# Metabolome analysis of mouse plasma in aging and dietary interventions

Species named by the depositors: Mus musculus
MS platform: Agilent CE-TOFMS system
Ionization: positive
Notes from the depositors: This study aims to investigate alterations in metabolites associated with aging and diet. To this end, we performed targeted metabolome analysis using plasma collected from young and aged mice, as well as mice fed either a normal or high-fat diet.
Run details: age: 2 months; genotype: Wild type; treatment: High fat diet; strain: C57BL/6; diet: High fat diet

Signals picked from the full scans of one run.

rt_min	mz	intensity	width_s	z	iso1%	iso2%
41.09	97.031	5.9e3	25	-	-	-
41.09	107.069	4.8e3	21	-	-	-
41.13	398.113	5.1e3	20	-	-	-
41.13	68.016	3.4e3	3	-	-	-
41.13	317.086	3.0e3	29	-	-	-
41.13	405.101	2.5e3	19	-	-	-
41.14	218.048	8.3e3	21	-	-	-
41.14	93.338	7.3e3	7	-	-	-
41.16	336.099	5.2e3	10	-	-	-
41.16	387.610	4.1e3	15	2	57	-
41.16	201.570	2.9e3	24	-	-	-
41.17	97.203	2.6e3	6	-	-	-
41.18	295.103	1.1e4	32	-	-	-
41.18	112.031	3.1e3	5	-	-	-
41.22	169.036	3.2e3	17	-	-	-
41.25	297.245	4.7e3	16	-	-	-
41.26	67.200	2.9e3	7	-	-	-
41.27	66.526	5.0e3	5	-	-	-
41.28	311.254	7.9e3	107	-	-	-
41.28	210.070	4.4e3	9	-	-	-
41.28	107.073	4.2e3	6	-	-	-
41.29	297.239	4.6e3	23	1	22	-
41.29	66.813	3.7e3	5	-	-	-
41.29	179.079	2.7e3	11	-	-	-
41.31	97.172	7.4e3	15	-	-	-
41.31	83.149	2.8e3	11	-	-	-
41.33	66.469	5.5e3	8	-	-	-
41.33	67.181	3.1e3	8	-	-	-
41.33	253.078	3.1e3	9	-	-	-
41.35	269.058	5.7e3	10	-	-	-
41.35	67.266	2.7e3	4	-	-	-
41.37	421.354	2.7e3	139	-	-	-
41.39	68.015	3.6e3	5	-	-	-
41.41	68.997	4.8e3	6	-	-	-
41.41	253.085	2.7e3	5	-	-	-
41.42	66.380	6.1e3	4	-	-	-
41.42	66.747	3.8e3	4	-	-	-
41.42	66.926	3.3e3	9	-	-	-
41.42	161.031	3.2e3	11	-	-	-
41.43	177.011	6.7e3	6	-	-	-
